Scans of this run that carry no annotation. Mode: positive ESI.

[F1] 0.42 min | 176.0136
strong (>30%): 125.0027 106.9923 97.0080
medium (5-30%): 176.0136 158.0028 153.9559 146.9613 135.9454 128.9508 88.9689 78.9977 72.9379 55.9352
weak (<5%): 130.0653 125.9616 102.0554 90.9482

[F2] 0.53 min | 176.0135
strong (>30%): 125.0027 106.9923 97.0081
medium (5-30%): 176.0139 158.0029 146.9612 135.9457 128.9509 88.9689 78.9977 55.9352
weak (<5%): 158.9615 153.9564 72.9379

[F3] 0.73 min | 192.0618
strong (>30%): 128.0194
medium (5-30%): 146.0298 124.9227 122.9248 118.0346 110.0091 105.0038 100.0248 86.9934 82.0143 68.9831
weak (<5%): 123.9284 79.9684

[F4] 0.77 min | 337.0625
strong (>30%): 337.0620
medium (5-30%): 279.0567 204.0247 203.0767 175.0453 146.0188 132.0033 62.9825
weak (<5%): 233.0507 138.0526 114.8932 80.9485 73.9266

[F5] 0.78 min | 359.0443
strong (>30%): 359.0434
medium (5-30%): 301.0380 269.0485 255.0330 204.0248 199.9904 146.0187 132.0033 96.9223 62.9825
weak (<5%): 315.0529 287.0577 271.0616 257.0488 232.8966 226.0063 189.0611 178.0082 175.0454 138.0523 136.9619 134.0188 126.0904 121.9857 114.8934 112.8961 106.9509 98.0780 77.9697

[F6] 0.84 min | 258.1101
strong (>30%): 104.1075
medium (5-30%): 258.1102 184.0738 125.0000 86.0971 60.0816

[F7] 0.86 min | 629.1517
strong (>30%): 629.1527 337.0616
medium (5-30%): 315.0793 279.0556 204.0242 203.0771 146.0191 132.0033
weak (<5%): 247.0668 217.0560 178.0078 175.0451 62.9825

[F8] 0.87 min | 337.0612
strong (>30%): 337.0615
medium (5-30%): 279.0565 204.0242 203.0768 138.0524 132.0034 62.9824
weak (<5%): 311.3850 284.2761 233.0501 217.0572 202.0782 191.1893 178.0089 175.0463

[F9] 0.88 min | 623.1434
strong (>30%): 331.0532
medium (5-30%): 305.0650 287.0550 269.0450 243.0655 225.0544 56.9656

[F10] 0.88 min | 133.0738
strong (>30%): 91.0587 90.0555
medium (5-30%): 67.8375
weak (<5%): 62.4866

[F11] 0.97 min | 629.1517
strong (>30%): 629.1522 337.0616
medium (5-30%): 315.0794 279.0563 204.0242 203.0764 132.0034
weak (<5%): 247.0667 233.0511 217.0567 178.0086 175.0458 146.0191 138.0529 62.9825

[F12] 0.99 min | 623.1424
strong (>30%): 623.1367 331.0517 287.0546 56.9656
medium (5-30%): 305.0639 269.0451 243.0651 225.0543 199.0757 56.9629
weak (<5%): 261.0755 217.0846 201.0545 181.0643 171.0444 164.0235 125.1079 98.1256

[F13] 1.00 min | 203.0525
strong (>30%): 203.0523
medium (5-30%): 129.0663 116.0709 70.0659 60.0451
weak (<5%): 72.0449 55.9647

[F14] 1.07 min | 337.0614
strong (>30%): 337.0617
medium (5-30%): 279.0573 204.0246 203.0771 175.0455 146.0188 138.0524 132.0031
weak (<5%): 304.2265 261.0447 233.0508 178.0087 171.1631 105.0948 62.9826

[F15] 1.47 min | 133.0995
strong (>30%): 87.1003
medium (5-30%): 86.0970 70.0739 69.0708

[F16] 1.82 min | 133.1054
strong (>30%): 87.1003
medium (5-30%): 88.0224 86.0971 64.9937

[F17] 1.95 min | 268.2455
strong (>30%): 136.0619 93.0372 91.0578 77.0423
medium (5-30%): 268.2455 245.2295 119.0887 105.0733 79.0217 75.0268 73.0475 61.0114 59.0319
weak (<5%): 215.0579 109.1019 57.0709

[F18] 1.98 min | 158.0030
strong (>30%): 125.0027 106.9924 97.0081
medium (5-30%): 111.9688 78.9976 55.9352 53.0394
weak (<5%): 95.0497 70.9425

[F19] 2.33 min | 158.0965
strong (>30%): 158.0964 125.0027 106.9923 97.0081
medium (5-30%): 111.9687 78.9976 55.9352 53.0395
weak (<5%): 128.9508 95.0496 70.9424

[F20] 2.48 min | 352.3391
strong (>30%): 177.1023 160.0756
medium (5-30%): 352.3390 329.3235 93.0371 91.0580 79.0217 77.0424 61.0112
weak (<5%): 132.0811 73.0474 59.0319

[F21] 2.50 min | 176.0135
strong (>30%): 160.0757
medium (5-30%): 158.0029 125.0027 106.9923 97.0081
weak (<5%): 176.0133 132.0809 102.0552 55.9352

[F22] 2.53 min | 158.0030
strong (>30%): 125.0027 106.9923 97.0081
medium (5-30%): 111.9688 78.9977 70.9425 55.9352 53.0395
weak (<5%): 158.0030 129.9788 95.0495

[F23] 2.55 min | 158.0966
strong (>30%): 158.0964 125.0027 106.9923 97.0081
medium (5-30%): 78.9977 55.9352 53.0394
weak (<5%): 128.9510 111.9687 95.0861 95.0496 72.9376

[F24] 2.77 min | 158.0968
strong (>30%): 158.0967 125.0029 106.9925 97.0082
medium (5-30%): 111.9688 78.9978 55.9353 53.0395
weak (<5%): 146.9615 141.0184 129.9792 128.9508 95.0498 88.9529 70.9426

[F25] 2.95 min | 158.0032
strong (>30%): 125.0029 106.9925 97.0082
medium (5-30%): 111.9689 95.0497 78.9978 55.9353 53.0396
weak (<5%): 128.9511 70.9425

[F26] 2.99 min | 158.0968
strong (>30%): 158.0967 125.0029 106.9925 97.0083
medium (5-30%): 128.9509 111.9690 95.0497 78.9978 55.9353 53.0395
weak (<5%): 146.9617 70.9426

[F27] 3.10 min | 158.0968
strong (>30%): 158.0967 125.0029 106.9925 97.0082
medium (5-30%): 95.0500 78.9978 55.9353 53.0395
weak (<5%): 141.0182 128.9512 111.9692 95.0860 70.9426

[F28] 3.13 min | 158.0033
strong (>30%): 125.0028 106.9925 97.0082
medium (5-30%): 111.9685 95.0496 78.9978 55.9353 53.0395
weak (<5%): 146.9616 128.9511 70.9426

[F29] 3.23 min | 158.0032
strong (>30%): 125.0028 106.9925 97.0082
medium (5-30%): 111.9688 95.0498 78.9977 55.9353 53.0395
weak (<5%): 158.0031 128.9509 70.9425

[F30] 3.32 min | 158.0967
strong (>30%): 158.0966 125.0028 106.9924 97.0082
medium (5-30%): 111.9688 95.0496 78.9977 55.9353 53.0395
weak (<5%): 146.9613 141.0184 129.9790 128.9509 95.0861 72.9378 70.9426

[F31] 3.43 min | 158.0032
strong (>30%): 125.0029 106.9925 97.0082
medium (5-30%): 111.9689 78.9977 55.9353 53.0395
weak (<5%): 129.9791 95.0500 70.9426

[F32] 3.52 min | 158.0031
strong (>30%): 125.0029 106.9925 97.0083
medium (5-30%): 111.9688 78.9978 70.9428 55.9353 53.0395
weak (<5%): 95.0497

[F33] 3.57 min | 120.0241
strong (>30%): 103.0549 93.0706
medium (5-30%): 103.1011 91.0550

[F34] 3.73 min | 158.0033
strong (>30%): 125.0029 106.9925 97.0082
medium (5-30%): 111.9687 78.9978 55.9353 53.0395
weak (<5%): 146.9618 128.9512 95.0497 70.9427

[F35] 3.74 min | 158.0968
strong (>30%): 158.0967 125.0029 106.9925 97.0082
medium (5-30%): 128.9509 111.9688 95.0497 78.9978 55.9353 53.0395
weak (<5%): 146.9617 141.0183 135.9455 129.9791 90.9483 70.9426

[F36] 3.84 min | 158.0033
strong (>30%): 125.0028 106.9925 97.0082
medium (5-30%): 111.9688 78.9978 70.9426 55.9353 53.0395
weak (<5%): 129.9793 128.9509 95.0497

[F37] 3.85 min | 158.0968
strong (>30%): 158.0967 125.0029 106.9925 97.0083
medium (5-30%): 128.9508 111.9689 95.0499 78.9978 70.9426 55.9353 53.0395
weak (<5%): 146.9617 135.9456 129.9791 95.0861

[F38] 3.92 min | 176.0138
strong (>30%): 125.0029 106.9925 97.0082
medium (5-30%): 176.0136 158.0030 128.9509 78.9978 55.9352
weak (<5%): 146.9617 135.9458 102.0554

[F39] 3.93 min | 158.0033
strong (>30%): 125.0028 106.9925 97.0082
medium (5-30%): 111.9688 78.9978 55.9353 53.0395
weak (<5%): 129.9793 128.9512 95.0497 70.9426

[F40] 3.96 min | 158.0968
strong (>30%): 158.0967 125.0029 106.9925 97.0082
medium (5-30%): 111.9689 78.9978 55.9353 53.0395
weak (<5%): 146.9617 129.9790 128.9511 95.0861 95.0498 70.9426

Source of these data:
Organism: Mus musculus domesticus
MS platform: Q Exactive
Material: serum
Study: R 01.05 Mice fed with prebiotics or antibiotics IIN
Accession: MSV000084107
